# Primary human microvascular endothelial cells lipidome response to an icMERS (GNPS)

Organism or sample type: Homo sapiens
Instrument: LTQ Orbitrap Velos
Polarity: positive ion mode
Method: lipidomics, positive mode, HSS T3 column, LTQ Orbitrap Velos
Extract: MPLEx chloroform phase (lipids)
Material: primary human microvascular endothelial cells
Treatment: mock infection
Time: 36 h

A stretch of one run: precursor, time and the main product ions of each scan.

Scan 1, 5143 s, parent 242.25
MZ	RelativeIntensity
59.003	4.2
82.081	8.4
143.133	69.8
180.884	4.3
182.049	100.0
182.989	19.6
185.184	6.8
187.076	3.1
200.095	13.7
201.239	6.2
207.165	13.5
210.079	3.5
224.219	14.0
225.205	25.0

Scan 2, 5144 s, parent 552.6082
MZ	RelativeIntensity
270.239	11.5
296.361	78.4
496.357	11.7
534.657	100.0
535.660	50.0

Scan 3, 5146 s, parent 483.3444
MZ	RelativeIntensity
227.231	63.3
245.229	17.4
284.320	18.8
329.319	39.1
343.085	28.4
344.308	15.9
396.211	25.0
423.417	43.4
424.300	16.3
425.395	19.3
439.449	15.7
465.359	85.7
466.473	100.0
474.877	30.0

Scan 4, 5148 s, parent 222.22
MZ	RelativeIntensity
117.079	17.8
124.149	24.8
135.100	13.5
139.120	12.0
149.948	6.0
162.108	85.7
180.082	5.4
181.072	54.3
182.018	100.0
204.077	60.8
205.171	31.4
207.128	5.7

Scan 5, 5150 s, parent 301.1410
MZ	RelativeIntensity
69.001	30.4
109.098	17.9
158.017	10.9
170.167	17.1
212.190	29.9
236.749	17.0
241.246	100.0
242.190	12.4
243.291	20.6
245.091	95.6
260.114	43.3
282.714	68.4
283.348	46.3
284.147	19.0

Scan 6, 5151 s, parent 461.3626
MZ	RelativeIntensity
83.080	9.4
99.135	48.7
113.138	7.8
141.146	81.6
149.071	22.1
155.114	76.9
289.095	100.0
303.098	83.3
307.221	42.1
307.906	2.3
321.207	38.5
403.332	3.6
443.264	4.2
444.314	2.3

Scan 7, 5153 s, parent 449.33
MZ	RelativeIntensity
101.141	5.8
141.166	100.0
142.129	69.6
143.165	19.8
149.093	13.3
289.208	22.1
290.122	58.0
291.129	72.3
308.299	27.1
309.231	35.5
391.338	7.0
431.483	13.7
432.449	8.8
441.030	7.2

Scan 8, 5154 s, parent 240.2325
MZ	RelativeIntensity
133.174	6.6
136.125	8.0
141.175	31.5
165.166	7.7
166.186	11.7
168.202	7.8
169.206	18.2
180.168	56.0
181.114	100.0
182.000	67.1
184.121	8.1
194.173	49.7
222.191	37.1
223.243	37.6

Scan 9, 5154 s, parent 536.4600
MZ	RelativeIntensity
149.045	8.8
281.051	19.2
299.062	16.7
302.910	10.7
320.920	14.1
322.915	7.7
358.844	8.8
415.038	11.4
417.858	44.2
433.852	8.8
434.859	10.6
451.863	9.4
476.871	100.0
477.873	19.5

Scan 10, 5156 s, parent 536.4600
MZ	RelativeIntensity
281.071	16.1
299.052	8.0
366.325	2.3
417.698	3.4
475.990	8.4
476.994	12.4
478.119	3.7
479.008	2.2
495.078	6.3
503.123	25.7
504.151	5.3
519.028	100.0
520.163	19.4
527.500	6.3

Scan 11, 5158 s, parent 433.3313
MZ	RelativeIntensity
85.092	50.8
99.092	24.9
127.101	76.4
141.131	84.0
149.015	32.8
166.932	4.0
274.112	5.5
275.136	100.0
289.092	87.7
293.221	35.4
307.293	28.7
321.046	4.0
415.362	9.9
416.270	3.1

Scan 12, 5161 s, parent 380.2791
MZ	RelativeIntensity
107.924	48.8
162.051	17.0
208.020	16.8
241.273	36.3
243.997	49.8
265.136	15.4
308.032	21.3
320.162	52.9
321.166	24.0
322.283	73.0
338.351	30.7
344.319	63.6
352.362	19.2
363.139	100.0

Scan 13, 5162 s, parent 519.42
MZ	RelativeIntensity
195.173	27.2
280.927	27.9
319.281	33.3
399.220	32.7
417.086	41.3
432.430	39.5
459.312	93.7
460.447	29.9
461.528	79.8
473.297	28.2
484.591	27.0
501.652	100.0
502.986	76.5
511.520	34.6

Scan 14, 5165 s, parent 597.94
MZ	RelativeIntensity
345.291	18.4
376.996	28.3
447.275	20.9
460.969	26.0
469.116	32.4
510.510	17.7
513.394	17.1
537.689	30.0
538.641	26.0
540.503	47.9
567.459	18.6
579.545	67.6
580.503	44.1
581.403	100.0

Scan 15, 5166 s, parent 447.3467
MZ	RelativeIntensity
85.119	29.6
99.135	21.5
141.129	91.8
149.102	7.5
167.112	2.5
286.909	1.3
287.902	2.2
289.143	100.0
289.798	1.8
307.163	41.8

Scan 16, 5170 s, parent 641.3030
MZ	RelativeIntensity
340.111	30.2
438.697	6.9
493.090	11.3
505.886	6.6
524.727	10.4
556.349	7.8
582.569	7.6
599.804	11.3
606.608	7.6
612.033	10.9
622.997	39.2
623.855	42.2
624.456	100.0
636.219	7.7

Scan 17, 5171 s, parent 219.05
MZ	RelativeIntensity
58.906	16.9
117.135	2.4
141.010	43.2
142.090	2.0
149.136	1.6
157.941	4.1
159.074	43.6
160.044	1.8
161.186	4.3
175.163	1.7
177.004	3.7
178.000	100.0
191.015	1.5

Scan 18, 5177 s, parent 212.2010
MZ	RelativeIntensity
58.008	38.6
73.983	4.8
118.123	7.9
134.172	7.0
136.141	10.2
141.146	100.0
150.176	15.6
155.195	26.5
171.032	21.6
180.169	14.2
189.165	7.5
190.064	10.4
194.224	8.8
195.252	57.4

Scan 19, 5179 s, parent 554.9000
MZ	RelativeIntensity
247.206	2.6
270.301	5.0
296.269	3.6
298.303	2.9
311.308	5.3
369.681	3.6
426.192	3.6
469.372	8.6
470.379	5.8
496.442	2.5
497.401	8.3
536.682	25.6
537.843	100.0
538.591	4.4

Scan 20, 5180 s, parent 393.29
MZ	RelativeIntensity
71.087	17.2
149.038	100.0
150.069	69.9
151.001	44.7
155.025	24.4
167.171	24.0
263.143	19.1
279.216	17.5
280.135	84.9
281.158	96.2
333.388	16.7
375.312	32.3
376.335	34.8
377.269	15.3

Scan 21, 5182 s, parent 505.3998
MZ	RelativeIntensity
152.121	14.7
271.221	14.9
393.345	23.5
429.802	19.1
445.291	21.3
447.238	28.1
448.414	24.8
459.516	34.1
461.332	21.2
487.410	100.0
488.178	59.4
489.007	34.5
495.709	30.3
496.915	53.3

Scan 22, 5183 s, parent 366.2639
MZ	RelativeIntensity
197.060	100.0
279.935	4.9
321.305	5.1
366.266	9.5

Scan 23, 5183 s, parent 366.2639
MZ	RelativeIntensity
197.094	10.1
226.217	13.5
250.230	10.7
281.105	23.6
305.178	12.4
309.105	64.2
310.302	8.9
325.300	11.8
330.253	8.6
331.302	14.1
338.259	16.3
339.979	19.5
349.433	100.0
358.364	15.3

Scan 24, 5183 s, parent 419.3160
MZ	RelativeIntensity
149.023	20.2
161.145	1.9
226.084	1.6
263.902	2.1
307.247	1.4
321.785	1.5
330.320	1.7
335.828	2.3
359.852	3.0
360.839	100.0
378.843	1.8
403.362	1.8

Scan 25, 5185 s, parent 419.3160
MZ	RelativeIntensity
71.005	11.2
99.099	13.8
149.086	37.6
261.169	30.8
265.261	13.7
275.152	100.0
279.091	16.0
289.229	29.5
293.159	46.6
307.225	15.6
345.165	9.6
361.049	11.1
401.381	24.3
402.388	8.6

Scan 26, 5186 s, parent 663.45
MZ	RelativeIntensity
439.201	4.4
495.266	61.3
551.329	100.0
607.392	53.5
663.453	10.2

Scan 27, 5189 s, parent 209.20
MZ	RelativeIntensity
149.016	100.0
167.033	41.2
191.030	77.2

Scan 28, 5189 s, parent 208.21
MZ	RelativeIntensity
207.195	1.0
208.093	0.5
208.147	0.6
208.170	20.4
208.206	100.0
208.255	0.6

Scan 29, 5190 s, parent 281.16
MZ	RelativeIntensity
106.013	11.6
129.172	13.8
142.055	10.9
145.958	14.8
149.023	84.6
150.027	100.0
151.028	98.9
157.814	13.4
194.791	9.8
235.838	10.3
241.986	12.6

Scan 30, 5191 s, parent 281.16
MZ	RelativeIntensity
125.123	1.0
149.067	8.8
149.984	9.8
151.076	16.6
183.175	1.6
205.147	23.5
206.107	47.7
207.097	100.0
221.131	1.7
245.311	4.2
246.295	2.2
263.218	9.3
264.311	4.5

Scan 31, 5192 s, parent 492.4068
MZ	RelativeIntensity
265.243	12.1
290.199	13.7
345.371	12.5
367.316	21.4
416.250	11.6
424.463	14.3
432.192	17.0
434.137	27.6
435.156	10.5
447.391	63.7
454.359	15.0
474.351	100.0
475.285	56.3
483.982	13.2

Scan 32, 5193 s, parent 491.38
MZ	RelativeIntensity
270.251	35.4
279.280	21.0
323.295	17.2
355.246	39.3
361.126	18.4
363.411	24.2
379.334	38.0
413.326	24.2
417.327	16.5
423.455	18.7
434.711	28.8
435.436	100.0
474.452	61.6
482.707	63.2

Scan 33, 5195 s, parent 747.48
MZ	RelativeIntensity
184.051	3.1
301.147	23.5
413.292	1.5
463.021	1.2
465.193	1.1
469.349	100.0
606.663	11.5
607.574	1.7
627.603	1.2
649.596	2.8
650.709	1.4
689.536	1.2
729.684	5.9
730.573	2.3

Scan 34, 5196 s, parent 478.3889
MZ	RelativeIntensity
137.898	2.5
167.994	12.5
174.849	2.6
199.966	2.6
245.889	3.2
263.900	10.0
265.962	2.4
304.905	18.5
321.719	2.3
322.916	29.3
360.840	38.0
418.858	5.0
419.853	100.0
463.292	2.6

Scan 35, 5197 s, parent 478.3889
MZ	RelativeIntensity
219.065	10.3
294.198	11.9
327.342	17.7
344.202	15.8
362.127	13.4
381.369	12.3
391.233	23.6
402.801	10.2
418.297	26.1
420.248	30.4
433.418	40.4
436.408	16.2
460.470	100.0
461.410	70.8

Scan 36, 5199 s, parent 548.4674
MZ	RelativeIntensity
264.264	12.4
270.281	14.1
305.360	10.2
306.295	25.4
327.363	11.1
385.388	10.5
408.286	14.3
436.381	14.7
437.170	9.5
475.475	31.7
488.293	14.3
490.559	11.0
530.604	78.3
531.443	100.0

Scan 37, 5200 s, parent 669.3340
MZ	RelativeIntensity
283.333	35.8
295.179	76.6
311.183	22.5
312.178	16.8
339.916	22.8
436.094	8.5
527.299	9.1
547.777	8.5
550.839	11.5
552.664	13.5
633.450	10.8
651.135	47.9
652.254	100.0
660.535	13.6

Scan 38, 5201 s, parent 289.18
MZ	RelativeIntensity
88.109	37.4
106.102	87.1
174.924	16.7
175.974	14.3
186.018	6.7
188.061	8.0
201.253	10.9
220.277	8.2
227.195	43.6
229.117	100.0
248.028	8.0
261.153	17.7
271.110	78.9
272.180	47.0

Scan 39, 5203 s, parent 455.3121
MZ	RelativeIntensity
267.181	17.5
313.339	16.9
315.214	33.8
329.274	47.9
341.301	13.6
355.286	13.1
371.170	31.1
391.226	17.2
395.265	35.8
397.253	30.4
411.198	12.4
437.343	100.0
438.533	37.2
446.255	13.0

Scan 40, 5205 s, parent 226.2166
MZ	RelativeIntensity
58.057	8.3
138.184	13.7
140.093	7.6
141.145	19.2
144.947	12.3
166.152	100.0
167.158	14.4
168.158	10.2
180.192	87.6
181.156	13.2
184.077	21.9
185.057	21.4
194.222	22.5
209.156	32.4

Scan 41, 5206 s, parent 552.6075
MZ	RelativeIntensity
270.274	9.4
296.364	62.9
352.415	13.8
470.351	3.4
494.403	2.7
496.446	9.5
534.685	100.0
535.701	60.6

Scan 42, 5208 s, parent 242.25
MZ	RelativeIntensity
86.096	5.5
114.149	5.5
143.136	100.0
155.052	5.3
156.187	7.3
169.079	9.0
179.211	2.8
181.203	2.4
182.084	81.8
183.081	16.7
196.127	52.5
200.103	9.2
224.275	26.9
225.184	32.2

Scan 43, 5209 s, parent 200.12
MZ	RelativeIntensity
57.006	8.9
85.014	8.0
114.078	11.2
128.170	6.7
140.122	100.0
142.151	9.2
158.922	28.9
160.090	6.6
170.058	3.6
178.136	6.9
182.167	41.4
183.082	56.4

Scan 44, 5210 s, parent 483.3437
MZ	RelativeIntensity
171.193	19.4
227.046	20.2
283.070	80.6
307.802	12.0
343.239	34.5
344.225	15.2
396.183	14.0
398.015	12.5
423.372	58.2
424.479	26.2
425.343	25.2
441.882	14.0
465.296	95.2
466.429	100.0

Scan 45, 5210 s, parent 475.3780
MZ	RelativeIntensity
97.046	6.4
97.048	6.3
149.023	100.0
167.994	33.7
205.176	6.9
277.218	12.3
281.184	6.3
363.172	10.4

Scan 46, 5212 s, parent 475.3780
MZ	RelativeIntensity
99.124	43.9
155.135	32.9
169.141	21.3
289.254	64.7
303.278	58.1
307.169	63.0
317.112	57.0
321.317	40.2
335.261	15.3
416.953	21.2
419.258	100.0
457.416	39.2
458.454	25.9
459.371	17.9

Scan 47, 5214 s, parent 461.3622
MZ	RelativeIntensity
83.077	6.1
99.102	42.9
113.106	6.7
141.109	83.1
149.098	14.4
155.136	67.9
167.016	4.6
287.191	2.6
289.122	100.0
303.130	92.8
307.199	50.5
321.285	27.6
403.434	2.8
444.384	2.5

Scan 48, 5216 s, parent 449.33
MZ	RelativeIntensity
101.109	4.5
143.149	15.2
149.125	8.3
151.033	3.3
167.087	9.8
289.174	25.9
290.154	79.8
291.125	100.0
291.737	4.6
307.304	5.4
308.273	22.8
309.200	29.6
391.261	6.9
431.380	17.8

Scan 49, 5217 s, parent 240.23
MZ	RelativeIntensity
100.130	59.2
141.185	23.3
166.170	8.7
168.207	16.1
180.127	100.0
181.221	91.4
182.056	60.9
194.224	53.8
198.170	10.3
199.118	21.6
207.984	20.3
222.232	40.4
223.136	39.6
223.961	7.8

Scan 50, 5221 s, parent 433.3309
MZ	RelativeIntensity
85.122	56.2
99.120	19.6
141.134	81.4
149.058	27.8
167.199	2.9
274.334	6.4
275.162	100.0
289.108	88.5
289.924	2.5
293.205	29.5
307.193	28.8
321.051	4.0
415.391	4.8
416.268	4.4

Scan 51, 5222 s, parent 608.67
MZ	RelativeIntensity
296.338	23.3
352.386	29.4
552.447	4.4
590.711	100.0
591.716	64.9

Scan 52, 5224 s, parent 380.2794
MZ	RelativeIntensity
107.996	22.0
181.112	13.2
205.057	17.4
244.046	16.2
295.135	20.0
305.098	18.0
320.233	24.7
321.311	13.8
322.149	21.4
324.105	19.2
336.111	22.0
362.413	100.0
363.219	82.0
363.958	23.0

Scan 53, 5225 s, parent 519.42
MZ	RelativeIntensity
129.087	15.8
285.315	16.6
324.067	16.7
325.342	29.1
407.219	26.2
435.357	16.8
443.338	28.7
459.481	33.3
461.328	79.2
477.120	22.5
492.564	49.0
501.561	100.0
502.492	20.2
508.223	18.9

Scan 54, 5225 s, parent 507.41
MZ	RelativeIntensity
104.981	28.5
105.851	26.0
123.024	67.6
140.034	37.0
166.899	31.0
191.106	100.0
243.019	55.1
282.976	37.9
316.011	30.3
411.749	35.7
491.005	27.0

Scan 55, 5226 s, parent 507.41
MZ	RelativeIntensity
243.004	22.5
252.930	45.5
270.954	20.2
282.994	22.5
371.183	26.4
395.151	53.7
413.274	16.5
422.965	25.5
447.256	37.8
449.214	23.5
477.682	19.0
489.491	100.0
490.334	23.8
499.033	18.4

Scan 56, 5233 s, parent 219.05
MZ	RelativeIntensity
58.908	2.8
115.127	5.0
134.024	1.8
135.153	8.0
141.085	44.5
142.083	8.6
158.069	4.7
159.061	27.5
178.171	100.0
181.227	2.2
201.149	9.8

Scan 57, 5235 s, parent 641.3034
MZ	RelativeIntensity
267.242	40.3
283.241	9.0
284.274	10.5
285.345	6.0
297.323	7.5
340.178	17.0
359.416	6.9
369.046	11.0
444.430	5.7
561.598	6.0
578.371	5.9
582.594	8.2
622.830	20.6
624.218	100.0

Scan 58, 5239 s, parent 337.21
MZ	RelativeIntensity
124.069	9.1
180.120	17.1
221.846	13.0
225.128	21.9
239.270	10.6
250.112	18.0
259.178	16.7
277.216	14.3
293.233	12.8
295.338	29.5
310.334	10.1
319.310	100.0
320.258	9.7
334.151	14.7

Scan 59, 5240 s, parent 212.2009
MZ	RelativeIntensity
58.013	23.9
72.095	100.0
108.142	3.3
110.144	5.9
118.093	6.6
125.102	4.6
152.125	76.1
155.165	14.1
166.161	25.8
168.151	4.7
170.218	11.0
176.031	2.7
194.083	21.5
195.143	45.8

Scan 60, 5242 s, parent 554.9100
MZ	RelativeIntensity
267.149	2.9
270.263	3.3
295.204	3.0
298.374	4.0
313.221	3.4
354.398	4.6
355.387	2.3
450.684	2.9
470.407	11.2
495.482	2.4
497.360	3.3
536.625	22.4
537.844	100.0
538.536	7.2

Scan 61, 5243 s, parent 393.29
MZ	RelativeIntensity
149.100	78.7
150.001	70.2
151.121	42.0
155.059	25.6
166.985	22.5
169.097	11.6
262.330	24.4
263.080	11.2
279.285	14.4
280.192	48.9
281.198	100.0
334.144	12.2
375.302	32.7
376.268	23.5

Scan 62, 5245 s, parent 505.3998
MZ	RelativeIntensity
227.239	13.9
240.119	11.0
253.171	21.7
269.149	16.8
297.178	10.5
359.402	12.2
362.087	10.7
431.763	21.2
448.375	11.6
461.522	21.0
487.485	100.0
488.717	58.0
496.602	32.1
497.536	44.7

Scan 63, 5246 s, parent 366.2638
MZ	RelativeIntensity
90.047	5.2
104.096	4.7
147.950	5.2
197.060	100.0
260.260	5.8
321.298	8.5
366.261	11.5

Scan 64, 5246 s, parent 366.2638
MZ	RelativeIntensity
88.059	27.2
111.102	9.5
159.146	8.5
167.193	8.8
195.160	13.1
197.066	13.3
268.316	22.7
278.128	11.4
279.317	17.6
306.232	8.7
309.021	39.8
331.305	35.3
348.307	54.1
349.367	100.0

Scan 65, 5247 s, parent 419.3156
MZ	RelativeIntensity
149.023	20.5
164.923	1.5
221.261	1.5
263.904	2.6
274.969	1.8
295.305	1.8
335.834	3.8
359.838	1.9
360.839	100.0
368.449	1.6
392.738	1.5
392.751	1.6

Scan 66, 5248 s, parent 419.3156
MZ	RelativeIntensity
113.134	14.3
127.019	75.5
141.141	23.9
149.119	32.4
261.250	19.3
265.272	11.9
275.070	100.0
279.311	6.6
289.183	30.3
293.268	33.6
360.332	6.2
378.250	6.9
401.301	19.0
402.300	11.9

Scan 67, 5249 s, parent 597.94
MZ	RelativeIntensity
333.258	16.0
337.336	34.7
383.444	19.5
419.423	20.6
499.318	27.1
509.487	16.7
522.766	16.0
539.127	19.1
540.551	21.7
541.571	32.1
552.676	16.2
563.403	19.3
580.730	100.0
581.634	73.7

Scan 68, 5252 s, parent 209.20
MZ	RelativeIntensity
97.035	2.2
139.071	8.1
149.066	100.0
153.077	2.0
166.958	46.7
167.949	1.5
190.999	79.0

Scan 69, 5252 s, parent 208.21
MZ	RelativeIntensity
207.194	0.7
208.137	0.7
208.170	20.0
208.206	100.0
208.245	0.5

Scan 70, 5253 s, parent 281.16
MZ	RelativeIntensity
104.992	13.3
149.024	69.9
150.027	100.0
151.029	76.1
165.798	9.2
171.019	9.4
191.778	9.8
241.990	12.4
273.776	11.5
281.161	19.0

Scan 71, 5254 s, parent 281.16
MZ	RelativeIntensity
149.065	16.2
150.069	13.0
150.996	21.9
169.107	1.1
181.069	1.0
205.198	22.8
206.112	47.3
207.106	100.0
221.017	2.3
235.193	1.0
245.196	2.7
263.204	9.9

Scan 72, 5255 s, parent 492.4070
MZ	RelativeIntensity
113.082	10.7
238.259	21.9
270.319	49.8
321.159	14.7
357.264	33.7
358.411	18.3
362.358	10.7
380.193	25.8
433.282	29.4
434.294	34.1
447.441	84.5
474.482	100.0
475.325	74.0
483.656	52.3

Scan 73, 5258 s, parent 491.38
MZ	RelativeIntensity
270.182	23.7
305.333	14.7
325.101	18.8
361.227	15.7
379.252	18.0
403.222	13.2
406.283	13.1
431.394	15.1
433.241	17.7
434.269	18.5
435.407	41.3
473.453	100.0
482.326	25.6
482.944	28.8

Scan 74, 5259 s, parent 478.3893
MZ	RelativeIntensity
111.860	2.4
150.110	2.3
167.994	13.8
188.819	2.3
263.901	8.9
273.246	2.4
281.911	2.5
304.904	18.0
322.916	24.4
360.839	35.2
413.084	2.4
418.856	3.7
419.853	100.0
460.235	2.7

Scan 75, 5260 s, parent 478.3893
MZ	RelativeIntensity
203.252	11.2
281.332	10.2
350.278	9.3
401.679	9.9
405.272	10.9
418.329	26.1
419.299	24.2
420.229	15.7
433.367	13.6
443.474	10.0
447.449	18.0
460.272	100.0
461.487	53.5
462.327	18.0

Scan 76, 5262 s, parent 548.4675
MZ	RelativeIntensity
347.813	11.9
385.147	9.7
431.696	8.8
462.768	12.0
464.153	10.2
473.374	14.6
475.474	15.0
489.380	28.1
491.293	19.7
502.583	11.2
504.681	12.2
513.457	10.5
530.658	100.0
531.594	31.8

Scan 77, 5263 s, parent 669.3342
MZ	RelativeIntensity
283.306	69.1
284.344	11.5
294.764	11.6
340.042	39.4
372.196	11.1
436.108	11.6
538.760	15.2
550.859	30.5
552.750	30.0
609.752	21.8
611.483	17.3
650.561	43.1
651.753	100.0
652.439	87.8

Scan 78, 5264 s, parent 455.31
MZ	RelativeIntensity
283.354	17.3
329.156	29.8
330.114	14.7
341.093	20.0
370.116	36.8
371.159	73.3
395.451	25.9
396.109	43.0
397.286	44.3
399.174	19.9
413.360	17.3
436.697	13.1
437.426	100.0
438.448	43.3

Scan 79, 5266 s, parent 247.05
MZ	RelativeIntensity
124.142	49.1
132.870	2.3
149.143	1.5
159.166	1.6
177.204	2.0
186.176	2.0
186.990	100.0
205.069	15.3
210.182	1.9
229.202	5.3
230.039	20.2

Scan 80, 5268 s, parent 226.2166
MZ	RelativeIntensity
123.056	20.2
140.156	33.9
141.158	25.0
165.999	60.6
167.191	66.9
169.148	68.6
179.071	19.5
180.225	88.4
184.108	18.3
185.077	14.2
192.222	16.2
194.070	26.1
208.264	100.0
209.246	42.4

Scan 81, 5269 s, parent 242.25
MZ	RelativeIntensity
57.026	3.1
81.013	2.4
101.139	27.9
130.130	3.2
143.177	55.4
171.171	3.2
181.979	72.7
182.882	6.7
184.212	100.0
196.221	22.5
197.200	7.1
200.064	8.2
224.191	10.8
225.204	5.6

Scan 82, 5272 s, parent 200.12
MZ	RelativeIntensity
57.965	21.8
103.075	43.1
115.098	4.5
128.998	8.3
137.013	10.2
157.966	30.5
159.062	57.8
160.106	14.9
176.123	21.1
176.968	11.3
182.121	73.2
183.176	100.0

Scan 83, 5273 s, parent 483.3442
MZ	RelativeIntensity
171.027	23.4
199.054	26.2
227.244	16.7
329.244	56.1
343.213	33.3
398.168	19.4
423.354	25.2
426.446	28.8
447.343	13.2
453.023	17.0
465.355	81.8
466.326	100.0
466.945	14.6
475.126	63.7

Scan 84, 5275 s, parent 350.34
MZ	RelativeIntensity
124.059	31.0
247.245	20.8
265.957	33.7
267.321	33.5
286.116	18.2
289.135	61.3
290.338	40.4
292.305	78.9
292.943	17.9
294.097	32.8
308.128	61.9
309.160	26.9
332.282	100.0
333.316	36.2

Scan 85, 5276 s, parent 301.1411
MZ	RelativeIntensity
109.086	4.8
171.016	9.2
172.036	6.4
173.137	12.2
187.233	8.7
215.094	6.2
240.255	63.2
245.117	46.4
257.098	11.1
259.201	5.0
265.204	7.1
273.223	5.6
283.179	37.0
301.142	100.0

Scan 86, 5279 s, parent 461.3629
MZ	RelativeIntensity
85.112	42.5
97.085	2.1
99.103	45.7
141.104	82.6
149.001	15.6
155.141	68.0
167.008	5.4
288.002	4.7
289.158	100.0
303.144	77.2
307.189	53.9
321.240	41.1
443.398	2.8
452.908	2.2

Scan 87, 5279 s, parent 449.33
MZ	RelativeIntensity
141.121	100.0
142.150	60.9
148.992	9.7
150.117	8.7
289.243	33.5
290.173	55.5
291.147	73.1
307.306	7.4
308.286	27.1
309.337	42.2
371.316	2.7
390.067	2.4
431.362	4.0
440.504	2.7

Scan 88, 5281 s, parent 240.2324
MZ	RelativeIntensity
112.079	8.0
136.152	6.9
141.155	32.0
155.166	31.7
170.143	10.5
182.129	100.0
193.023	19.8
194.239	91.4
198.248	28.4
199.169	9.9
200.172	12.6
206.225	17.6
208.119	26.9
222.224	62.7

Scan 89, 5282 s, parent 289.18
MZ	RelativeIntensity
85.102	8.2
106.132	100.0
114.088	16.8
121.148	11.4
204.111	18.1
228.161	30.6
229.143	55.2
230.213	26.8
231.294	18.9
243.119	12.3
247.189	29.9
248.006	22.7
271.080	24.9
272.125	26.8

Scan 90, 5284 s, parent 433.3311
MZ	RelativeIntensity
85.107	44.9
99.112	22.4
127.109	79.4
141.165	85.5
149.095	29.3
275.064	100.0
286.976	2.9
289.157	92.8
293.175	35.8
307.151	26.4
322.962	3.5
373.262	3.3
415.478	6.8
416.386	5.4

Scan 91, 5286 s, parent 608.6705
MZ	RelativeIntensity
296.362	25.7
352.424	26.3
353.429	8.1
552.385	4.7
590.761	100.0
591.761	65.0
